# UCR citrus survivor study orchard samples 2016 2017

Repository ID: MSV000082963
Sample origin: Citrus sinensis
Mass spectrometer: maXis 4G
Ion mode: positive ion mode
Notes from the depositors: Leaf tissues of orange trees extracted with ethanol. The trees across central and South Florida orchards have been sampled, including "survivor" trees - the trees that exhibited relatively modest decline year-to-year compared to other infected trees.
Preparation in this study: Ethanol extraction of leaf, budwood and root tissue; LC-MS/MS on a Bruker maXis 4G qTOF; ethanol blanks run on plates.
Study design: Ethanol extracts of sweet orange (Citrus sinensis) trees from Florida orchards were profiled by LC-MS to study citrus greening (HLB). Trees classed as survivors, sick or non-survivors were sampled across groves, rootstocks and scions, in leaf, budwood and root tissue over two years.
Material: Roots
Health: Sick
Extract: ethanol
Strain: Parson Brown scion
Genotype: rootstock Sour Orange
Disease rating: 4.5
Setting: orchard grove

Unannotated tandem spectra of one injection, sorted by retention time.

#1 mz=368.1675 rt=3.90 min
85.0295   198, 97.0276   39, 99.0418   42, 127.0388   50, 145.0503   121, 158.9935   34, 175.0335   54, 185.0598   39, 197.1102   32, 210.1118   34, 212.1071   38, 214.1136   37, 227.0483   32, 250.0627   34, 255.0394   51, 261.1278   52, 265.1512   34, 270.9219   32, 276.1451   32, 290.0936   33, 301.1147   46, 313.1489   47, 346.1234   35, 359.1393   54, 359.1711   47, 363.1612   39, 366.1518   178, 368.1683   1000

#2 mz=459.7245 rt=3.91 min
107.0867   26, 122.1070   17, 175.0373   19, 204.0174   17, 229.0825   36, 231.1197   20, 241.0849   22, 275.0511   18, 279.1191   29, 283.0901   22, 286.0696   18, 288.1307   29, 296.1410   20, 300.9757   20, 315.6651   22, 329.1215   20, 356.1575   18, 359.1571   30, 361.1789   29, 369.1166   18, 369.7601   25, 379.6916   20, 389.1912   34, 396.1958   45, 445.7051   20, 446.2241   52, 446.7257   23, 459.7241   1000

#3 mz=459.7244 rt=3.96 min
165.0570   107, 191.0971   58, 192.0231   51, 214.0653   54, 214.0846   50, 217.1195   53, 219.0627   64, 229.0853   48, 244.1005   69, 251.0491   48, 269.1122   64, 295.1792   70, 318.0797   62, 337.1720   54, 356.6545   54, 359.1555   51, 372.1628   51, 380.8417   59, 396.6941   62, 399.0633   70, 403.1361   72, 410.2016   50, 429.6814   53, 438.3340   53, 441.1132   48, 445.7307   99, 449.1422   62, 459.7242   1000

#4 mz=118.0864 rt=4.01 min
78.9852   76, 118.0845   1000

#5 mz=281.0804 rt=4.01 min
83.0198   156, 111.0787   221, 120.0867   205, 161.0938   164, 188.0629   188, 201.1564   123, 216.9764   188, 217.9462   229, 218.0483   131, 219.8157   131, 220.9690   107, 229.0857   320, 235.1640   98, 242.0831   197, 245.0815   188, 269.0511   197, 281.0824   1000

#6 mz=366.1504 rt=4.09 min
130.0727   58, 133.0684   138, 159.1094   66, 171.1151   61, 190.0276   61, 228.1559   85, 235.0829   85, 248.7225   85, 255.0117   63, 260.9069   69, 264.1211   85, 267.0575   101, 273.1617   79, 287.0887   74, 291.1158   69, 301.0374   69, 301.1630   61, 305.8554   66, 311.0441   66, 319.1156   69, 321.8894   71, 323.8704   66, 327.1100   77, 330.0783   61, 331.9284   71, 342.8749   63, 346.2180   101, 366.1506   1000

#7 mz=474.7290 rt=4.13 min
167.0704   34, 179.0528   44, 205.1321   34, 209.0543   34, 265.0344   35, 273.0600   46, 283.3229   38, 306.1253   37, 324.9556   38, 339.1351   65, 354.0648   38, 355.1000   48, 357.1448   42, 361.1814   55, 371.1073   40, 382.1656   38, 392.1446   37, 394.1527   42, 411.2046   41, 421.3599   42, 421.8390   42, 459.7214   41, 460.0764   35, 465.7309   83, 466.2224   39, 472.2038   47, 473.1004   35, 474.7315   1000

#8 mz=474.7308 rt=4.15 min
85.0302   32, 189.0443   26, 212.0347   25, 284.1385   30, 306.1439   40, 319.1195   35, 340.1507   42, 341.1581   32, 345.1523   25, 353.0925   25, 377.6741   29, 381.6772   32, 402.6871   28, 405.0758   30, 412.1604   25, 438.8487   25, 445.6872   26, 450.1577   28, 459.2208   26, 460.7328   35, 461.2321   36, 464.7033   25, 465.7266   77, 467.7430   25, 468.2269   35, 472.2089   27, 472.5667   29, 474.7303   1000

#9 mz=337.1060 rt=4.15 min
107.0826   62, 119.0163   50, 161.1309   75, 162.0583   48, 173.1336   48, 179.0636   60, 201.1442   73, 202.1664   46, 214.1020   44, 218.9980   70, 219.1741   110, 220.1285   54, 243.0659   46, 250.1160   56, 253.0451   46, 265.1254   62, 275.1252   60, 292.0750   66, 292.7849   64, 294.9088   60, 299.0898   56, 305.0822   50, 306.1078   50, 315.9292   58, 317.9423   103, 319.1235   60, 335.0815   56, 337.1042   1000

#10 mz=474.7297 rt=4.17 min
119.0511   38, 229.0937   37, 251.0942   32, 275.0260   30, 281.1243   35, 284.0802   38, 308.0909   54, 311.1446   30, 339.1359   38, 342.6827   48, 345.6704   32, 346.6524   48, 347.9980   32, 361.1671   31, 368.1945   36, 371.8694   35, 389.1940   31, 402.1897   33, 411.6988   32, 411.7178   33, 429.7159   32, 438.1041   39, 460.2194   100, 461.2524   47, 465.7257   138, 466.2171   65, 467.7338   33, 474.7287   1000

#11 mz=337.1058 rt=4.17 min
120.0895   59, 161.1352   51, 179.1344   42, 203.0830   69, 219.1739   42, 221.0126   49, 230.9749   54, 248.9492   54, 249.0809   51, 250.9732   69, 254.8798   64, 255.0561   74, 264.0565   59, 271.1024   61, 274.9501   51, 288.8134   66, 294.0497   39, 294.8973   59, 296.9136   42, 312.0205   74, 312.8785   44, 312.9325   49, 313.1467   32, 317.0380   76, 330.9227   42, 335.1797   49, 337.1042   1000

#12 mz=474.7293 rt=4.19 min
160.1210   23, 215.0685   21, 223.0955   21, 229.0875   41, 257.1078   21, 268.1066   34, 283.1392   24, 287.1216   21, 302.0790   22, 319.6965   22, 322.1747   23, 326.1515   21, 338.1513   24, 403.1921   28, 404.1994   25, 419.2213   24, 443.0001   25, 445.7276   25, 459.7262   58, 460.7375   35, 461.0439   26, 465.7262   128, 466.2260   72, 467.7348   23, 472.1788   30, 472.2219   142, 473.2263   36, 474.7305   1000

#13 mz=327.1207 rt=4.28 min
123.1156   34, 173.0243   34, 183.0831   92, 185.0930   34, 190.9477   33, 199.1099   34, 201.1142   30, 212.0781   38, 231.0669   32, 235.0769   58, 239.0743   121, 241.0337   53, 243.0518   37, 253.0885   40, 257.0775   33, 259.0926   45, 271.0978   152, 272.1022   45, 280.9905   37, 281.0818   119, 282.0880   54, 283.0432   42, 283.0990   29, 290.0848   42, 297.1102   98, 323.0755   46, 325.3695   30, 327.1198   1000

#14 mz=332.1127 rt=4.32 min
123.1135   197, 131.0874   220, 146.0688   252, 149.0599   1000, 159.1157   260, 200.0709   197, 214.0441   197, 230.0403   220, 233.9031   220, 244.0827   268, 246.0268   409, 252.8996   275, 260.0526   331, 266.9772   236, 273.0086   213, 274.0680   677, 289.0710   228, 292.0324   260, 297.8851   205, 300.0748   236, 302.0678   346, 315.1198   197, 317.0717   653, 318.0826   213, 320.1579   338, 323.0885   260, 329.0355   252, 330.1049   252

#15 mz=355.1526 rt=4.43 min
85.0632   47, 121.0677   34, 136.0344   100, 154.9876   36, 177.0445   43, 193.0543   56, 201.1578   34, 230.9267   30, 243.0665   53, 244.0598   49, 248.9359   45, 253.9964   58, 255.0993   62, 262.8964   60, 270.9134   51, 272.1307   36, 279.0397   53, 290.1069   56, 300.9062   51, 305.0586   30, 312.1991   53, 325.0821   60, 326.1195   62, 327.1016   92, 334.0771   58, 349.0565   90, 353.2257   45, 355.1555   1000

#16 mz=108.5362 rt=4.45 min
96.0115   127, 97.5165   242, 98.5134   1000, 105.0109   135, 106.6185   56

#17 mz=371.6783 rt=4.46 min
145.0267   56, 187.0331   46, 189.0912   53, 193.1085   46, 196.0981   53, 208.0136   53, 210.0940   58, 239.0889   46, 243.1258   53, 244.1042   48, 263.1554   68, 272.1224   51, 279.1302   53, 298.1495   61, 299.1457   56, 304.9236   55, 305.1375   48, 314.1599   48, 327.1507   108, 327.6580   124, 328.1502   164, 328.6614   83, 330.1573   89, 335.6661   50, 341.1636   75, 349.6618   176, 350.1991   70, 371.6763   1000

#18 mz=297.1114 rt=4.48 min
140.0164   83, 140.0512   47, 175.0412   50, 189.0535   61, 201.1229   44, 221.2233   72, 231.1027   141, 232.9270   105, 234.9463   66, 237.1367   88, 245.1178   88, 250.8974   96, 253.0807   55, 254.0265   44, 254.3159   39, 262.9080   83, 266.9477   55, 267.0864   41, 270.1693   39, 276.9429   47, 279.9642   80, 283.0842   55, 285.3155   69, 286.0073   58, 293.9261   39, 295.0730   72, 295.2228   85, 297.1083   1000

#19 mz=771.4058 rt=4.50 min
159.0923   211, 170.0623   46, 187.0933   45, 200.1459   60, 201.1236   117, 227.1530   50, 229.1234   47, 255.1503   47, 256.1437   50, 258.1577   71, 272.1780   116, 282.1803   50, 286.1446   175, 300.1794   70, 328.1363   47, 338.1545   62, 355.1666   151, 397.2170   49, 454.2101   47, 454.2354   94, 472.2173   196, 486.2649   55, 541.2416   44, 567.3066   62, 743.4038   44, 753.3983   153, 754.3839   120, 771.4047   1000

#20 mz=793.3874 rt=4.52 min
169.0619   47, 185.1239   43, 200.9229   49, 207.0684   44, 246.0641   44, 289.9702   46, 375.2103   47, 405.6848   49, 419.0280   49, 480.2762   50, 514.1658   43, 523.3002   41, 523.3345   53, 547.9988   41, 590.3216   41, 596.2855   57, 608.3203   59, 634.3019   43, 721.3984   53, 735.9045   47, 766.3993   46, 772.4062   44, 775.3701   79, 776.3881   50, 790.9907   63, 791.3172   44, 791.7027   43, 793.3878   1000

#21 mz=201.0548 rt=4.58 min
95.0484   59, 107.0422   59, 130.0710   57, 132.9710   70, 133.0947   57, 134.0710   55, 142.0182   59, 144.0560   55, 147.1151   86, 151.0175   132, 153.9548   57, 158.0563   102, 158.0694   123, 160.0272   250, 167.0346   64, 169.0335   1000, 171.0852   64, 175.0392   64, 176.9814   241, 178.0399   875, 180.1082   80, 181.9809   93, 187.0455   541, 191.0307   159, 192.0529   64, 194.9907   118, 199.1113   64, 201.0530   123

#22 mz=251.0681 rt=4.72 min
115.9539   26, 149.1302   52, 160.0459   50, 162.9393   44, 181.0375   42, 188.9652   42, 195.0676   48, 211.0114   48, 220.9999   50, 222.1077   34, 229.0878   132, 234.9337   56, 248.0060   32, 251.0700   1000

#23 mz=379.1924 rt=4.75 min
95.0099   136, 159.0091   1000, 160.0129   49, 161.0031   53, 379.1933   315

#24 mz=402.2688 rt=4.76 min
95.0851   69, 119.0161   252, 120.0170   48, 121.1030   41, 137.0265   1000, 138.0288   43, 139.0205   69, 140.0303   46, 155.0851   58, 163.1494   161, 167.0699   52, 175.0414   89, 203.1815   69, 219.1076   50, 221.1917   48, 237.9269   46, 251.0202   45, 280.1075   41, 299.8813   41, 334.0596   46, 361.2410   63, 363.7955   58, 372.1284   48, 377.1530   56, 380.2284   65, 383.0210   45, 383.1466   56, 389.9733   61

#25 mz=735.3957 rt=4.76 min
119.0190   68, 159.0080   1000, 160.0150   126, 202.0518   92, 204.0271   92, 207.0466   102, 207.0743   89, 220.0055   81, 236.0121   71, 238.9775   73, 247.9273   71, 275.1741   76, 282.0932   89, 295.2428   73, 323.0668   79, 325.2101   73, 329.0215   89, 351.1240   71, 379.1908   707, 380.1953   254, 454.2351   89, 569.3392   110, 585.0454   84, 612.7274   73, 656.2908   73, 732.3163   76, 733.2347   76, 733.2927   86

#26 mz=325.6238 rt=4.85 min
115.0722   447, 131.9785   368, 151.1130   592, 155.0848   645, 172.0515   474, 175.0334   368, 187.0485   408, 191.0437   592, 203.0373   540, 218.0800   408, 224.0814   487, 227.0610   474, 229.0569   368, 239.0709   1000, 241.0453   631, 249.2364   421, 256.0783   592, 272.1075   395, 282.0909   790, 284.7622   447, 285.1092   684, 294.0598   434, 296.3432   513, 297.1149   895, 302.0845   803, 303.1039   579, 312.0773   382, 315.0898   421

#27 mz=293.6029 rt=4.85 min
95.0109   86, 133.0925   107, 135.1046   103, 169.0981   140, 175.0433   91, 177.0186   107, 182.0586   132, 183.1144   95, 186.0103   86, 188.0713   99, 205.0516   255, 215.9608   91, 220.1019   95, 221.0849   95, 226.0920   144, 233.0967   95, 235.0951   86, 241.0851   91, 246.0876   107, 249.0520   103, 251.0728   514, 260.0600   86, 269.0805   214, 269.9227   115, 273.2648   103, 280.1260   107, 282.0936   1000, 286.0787   107

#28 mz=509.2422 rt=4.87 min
115.0552   33, 173.1193   30, 181.0990   30, 242.1232   32, 250.1661   33, 266.1165   1000, 267.0768   30, 267.1166   234, 272.7873   53, 281.0777   118, 284.1202   32, 299.1275   42, 303.0732   30, 353.1294   34, 399.8673   33, 424.0913   34, 471.1953   45, 476.2076   37, 491.1244   30

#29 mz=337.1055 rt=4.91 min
135.1189   49, 159.1182   61, 163.0631   66, 178.9973   49, 191.0405   42, 195.0493   59, 214.0608   59, 217.0168   63, 219.1796   52, 234.8681   66, 268.9253   45, 270.8823   42, 275.0652   47, 281.2416   70, 282.0970   308, 294.9034   96, 295.0771   129, 296.9088   49, 308.9103   120, 312.9335   124, 313.0211   40, 313.0871   38, 313.9236   40, 321.2495   66, 324.0187   63, 333.0841   66, 335.0225   49, 337.1029   1000

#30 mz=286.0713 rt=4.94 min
148.0515   19, 180.0089   21, 187.0607   21, 198.0889   21, 199.0594   20, 212.0642   23, 214.0427   38, 215.0172   21, 215.0614   38, 225.0444   20, 225.0716   38, 226.0806   20, 228.0669   81, 230.0402   18, 239.0566   19, 244.9386   36, 253.0678   21, 256.0508   33, 258.0772   60, 265.3152   27, 266.0935   25, 271.0619   31, 271.0905   29, 272.0969   25, 273.0680   37, 275.0849   18, 284.0541   56, 286.0716   1000

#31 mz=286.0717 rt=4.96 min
139.0045   68, 151.0376   178, 176.9019   63, 176.9553   44, 197.0860   49, 211.0724   55, 212.0372   51, 215.0563   55, 216.0424   42, 228.0591   99, 232.9351   78, 241.0412   68, 242.0849   57, 243.0587   112, 243.1499   42, 244.9317   97, 245.0675   159, 256.0648   44, 259.0555   55, 259.9877   38, 263.9496   49, 264.9396   55, 270.0848   63, 271.0823   135, 273.0304   38, 273.0634   222, 279.0510   44, 286.0735   1000

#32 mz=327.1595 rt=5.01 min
134.9391   78, 155.0879   112, 165.0724   61, 177.0855   59, 183.0787   95, 188.0717   76, 205.1972   56, 210.0463   73, 210.0746   93, 211.0759   120, 213.0583   61, 229.0511   59, 239.0705   313, 241.0481   147, 241.1242   64, 243.0734   78, 244.0751   56, 244.1117   68, 255.0695   117, 259.0912   86, 263.9011   115, 271.0947   284, 285.1085   135, 297.1105   279, 298.9282   64, 303.0393   78, 308.9454   68, 327.1629   1000

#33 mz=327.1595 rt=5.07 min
99.9833   89, 149.0599   86, 173.0952   67, 184.0899   78, 203.0371   78, 211.0773   231, 221.0280   67, 228.0782   70, 229.0846   67, 234.9658   78, 239.0754   164, 241.0618   67, 255.0698   118, 259.0944   99, 262.9929   86, 265.0866   75, 271.0913   156, 280.1208   70, 282.0062   99, 285.1086   118, 285.9380   67, 297.1053   196, 314.0815   73, 317.0400   73, 317.0706   75, 325.0672   86, 325.1205   67, 327.1624   1000

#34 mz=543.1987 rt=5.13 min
279.0625   49, 281.0773   64, 283.0433   31, 283.0939   1000, 284.0955   202, 301.1042   34, 395.4845   83, 498.4977   117, 507.5051   92, 508.0030   73, 509.9986   37, 519.0103   67

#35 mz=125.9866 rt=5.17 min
84.9596   1000, 100.9903   47, 106.9891   72, 120.9828   78

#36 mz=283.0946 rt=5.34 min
159.0174   37, 161.0286   38, 181.0521   32, 182.1628   46, 185.0628   54, 187.0462   35, 199.0772   46, 210.9572   32, 214.0447   34, 222.9619   31, 229.0846   86, 230.0667   47, 231.2792   51, 234.9511   64, 236.9589   37, 239.0403   34, 242.0287   35, 243.1014   31, 245.0730   43, 245.8941   46, 246.0450   31, 248.1118   35, 259.0844   115, 262.9645   55, 272.0701   31, 273.0728   35, 273.1654   55, 283.0940   1000

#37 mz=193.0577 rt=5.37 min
114.9698   68, 121.0990   47, 125.0061   70, 128.0611   132, 131.0225   56, 131.0523   45, 138.0420   63, 143.0300   59, 145.0210   67, 152.0299   112, 155.0645   49, 155.0846   121, 161.0370   52, 165.9921   47, 168.8374   45, 170.0433   1000, 172.0954   67, 173.8664   50, 179.0474   270, 181.0817   52, 182.0554   56, 183.0526   52, 184.0594   86, 185.0603   94, 186.0650   45, 190.2047   54, 191.0485   65, 193.0566   200

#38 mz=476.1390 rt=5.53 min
175.0400   43, 229.0855   389, 230.0899   78, 251.0683   1000, 252.0734   72, 257.0677   63, 266.0703   127, 269.0787   309, 275.0741   81, 285.0462   40, 303.0552   58, 362.1004   40, 365.1113   34, 371.1042   245, 380.1106   77, 476.1351   48

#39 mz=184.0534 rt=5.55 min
131.9758   46, 133.9851   37, 142.0387   112, 152.0321   164, 153.0680   68, 154.9847   48, 155.0596   44, 155.9757   44, 156.0411   55, 157.0620   77, 159.9659   48, 161.0363   692, 161.0746   48, 163.0615   42, 165.0424   50, 167.0872   44, 169.9717   50, 170.0420   1000, 171.0440   179, 172.0285   85, 172.9657   48, 179.0489   601, 180.0484   52, 180.0790   35, 182.0530   160, 184.0539   238

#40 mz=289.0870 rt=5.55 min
152.0337   39, 155.0857   82, 161.0388   80, 175.0356   86, 185.0635   40, 211.0560   31, 211.0800   48, 213.0516   34, 217.0204   37, 229.0839   281, 230.0511   36, 230.0897   78, 231.0865   34, 248.0579   39, 251.0656   105, 255.0514   34, 257.0652   278, 257.2630   35, 266.0715   803, 267.0751   73, 269.0797   31, 273.0652   30, 275.0745   1000, 276.0778   65, 278.0762   70, 279.8127   30, 285.0352   64, 287.0843   63

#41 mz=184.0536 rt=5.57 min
97.9708   46, 98.9729   61, 113.9635   46, 115.0457   59, 119.9894   54, 131.9513   46, 131.9734   65, 133.0227   102, 133.0431   41, 141.9636   102, 143.0146   52, 147.0400   63, 152.0312   165, 153.0761   54, 155.0887   115, 155.8410   98, 159.9677   159, 161.0359   839, 164.0325   78, 165.0664   98, 170.0421   1000, 171.0211   98, 172.0304   65, 173.0495   128, 173.2007   67, 175.0378   57, 179.0467   646

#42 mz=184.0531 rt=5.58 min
75.0252   93, 98.9670   42, 113.9683   42, 129.0680   152, 131.0491   54, 131.9764   66, 141.0206   81, 141.0748   69, 142.9883   63, 151.9713   90, 152.0308   143, 155.0813   78, 159.9736   194, 160.8306   84, 161.0346   1000, 162.0061   104, 162.9417   60, 170.0432   809, 172.0417   99, 172.7856   42, 173.0456   161, 175.0450   78, 179.0460   191, 180.0469   63, 180.2224   60, 182.0519   167, 182.0986   42, 184.0545   328

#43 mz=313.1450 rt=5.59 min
84.9609   257, 131.0488   1000, 142.0770   140, 149.0088   190, 149.0641   240, 163.0781   162, 175.0416   212, 187.0407   168, 196.1011   195, 219.0837   195, 219.9930   156, 229.0904   285, 230.0879   162, 243.0517   168, 245.0875   179, 252.0637   229, 254.0937   156, 258.0746   391, 261.0609   156, 263.1150   151, 267.0986   190, 269.0774   195, 269.1183   235, 271.0609   145, 280.0674   179, 290.8921   162, 300.0937   257, 305.0629   162

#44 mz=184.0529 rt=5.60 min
95.0507   85, 97.9673   116, 105.0323   415, 106.0359   92, 115.0521   75, 115.9832   116, 124.9721   122, 125.9842   75, 133.9807   82, 141.9564   88, 143.0221   214, 155.0817   68, 157.0606   109, 159.9642   187, 159.9827   85, 161.0367   1000, 162.0314   95, 163.0346   85, 164.0437   116, 170.0443   939, 173.0417   105, 173.1020   112, 174.9587   88, 179.0018   78, 179.0481   401, 181.9848   105, 182.0529   95, 184.0564   109

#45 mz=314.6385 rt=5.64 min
119.0924   45, 149.0602   96, 167.0841   57, 179.0814   60, 191.0816   55, 193.0715   56, 195.1206   45, 197.0905   54, 206.0780   286, 215.0831   160, 217.1084   132, 218.1142   109, 219.0860   83, 221.0934   47, 221.1297   56, 227.1155   60, 231.1056   70, 239.1007   98, 240.1098   1000, 241.1187   64, 248.1111   55, 249.1140   554, 252.1175   105, 262.1030   260, 271.1089   200, 274.1132   78, 283.1186   69, 285.1206   96

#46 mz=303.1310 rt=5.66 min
107.0774   416, 129.0256   376, 137.0621   317, 160.1259   475, 200.9843   327, 212.0304   307, 215.0816   366, 217.0806   337, 224.0901   376, 226.0501   317, 228.0909   337, 229.0906   307, 231.1087   515, 240.1089   1000, 241.0838   317, 249.1115   604, 258.0726   416, 259.1044   455, 260.0991   446, 262.1151   297, 264.1058   317, 269.0713   406, 271.1101   297, 272.0469   426, 281.0759   297, 287.0487   337, 287.0736   317, 299.9025   317

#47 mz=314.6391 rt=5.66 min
149.0596   56, 155.0422   49, 182.0695   46, 206.0801   209, 207.1214   52, 208.0956   64, 214.0499   43, 215.0853   42, 217.0989   83, 218.0894   57, 218.1145   94, 219.0563   51, 219.0829   75, 219.1176   79, 225.0880   45, 228.0927   78, 239.1065   76, 240.1109   1000, 248.1082   70, 249.1119   190, 250.1243   50, 257.0895   60, 261.1276   48, 262.1046   239, 263.1306   53, 271.1089   161, 283.1161   86, 313.1378   52

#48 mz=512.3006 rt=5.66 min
223.1476   44, 245.1052   45, 251.0701   180, 259.1474   40, 267.0579   74, 270.0815   78, 281.0792   504, 282.0829   182, 283.0993   93, 299.0903   197, 302.0943   44, 313.0781   40, 313.1745   65, 346.0690   49, 359.2350   69, 360.0956   77, 369.1849   49, 377.2820   40, 383.0629   41, 386.0340   57, 386.1111   40, 389.2343   42, 404.2229   53, 478.1085   65, 509.1594   341, 510.1165   58, 510.1631   180, 512.2990   1000

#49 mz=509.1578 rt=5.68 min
141.0249   77, 147.1157   77, 175.1514   70, 206.0875   67, 251.0727   153, 252.0796   137, 257.0616   117, 258.9196   65, 266.1957   79, 267.0625   86, 269.0794   257, 281.0784   1000, 282.0811   317, 287.0833   77, 295.0737   79, 299.0934   458, 299.1281   70, 309.1176   74, 311.9070   79, 330.8485   77, 349.8606   82, 354.1413   89, 388.0340   120, 398.1569   65, 409.1742   84, 482.8893   82, 507.1859   89, 509.1544   381

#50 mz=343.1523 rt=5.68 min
82.0482   130, 148.9652   148, 151.0238   139, 161.0604   748, 165.0184   644, 174.8368   148, 177.0688   126, 178.0763   213, 183.0337   278, 205.0642   130, 230.0850   126, 242.1174   296, 255.0975   187, 262.1299   187, 264.1129   200, 265.0809   148, 273.0787   200, 275.0975   152, 286.0792   370, 293.1216   187, 297.1125   235, 302.0741   156, 303.0468   130, 311.1310   752, 332.1355   130, 334.1183   174, 341.1332   291, 343.1496   1000

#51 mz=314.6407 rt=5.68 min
99.9821   140, 149.0595   377, 164.0690   109, 165.0707   113, 210.0804   132, 215.0839   405, 218.1154   117, 219.0684   156, 222.0706   109, 229.0887   444, 240.1110   1000, 247.1192   140, 248.1125   315, 249.1173   739, 253.9439   109, 256.1162   105, 257.0821   179, 258.1133   128, 262.0715   144, 262.1077   385, 265.0725   117, 271.1013   276, 274.1086   198, 276.1871   125, 292.1117   125, 294.0849   109, 303.0566   226, 307.9410   171
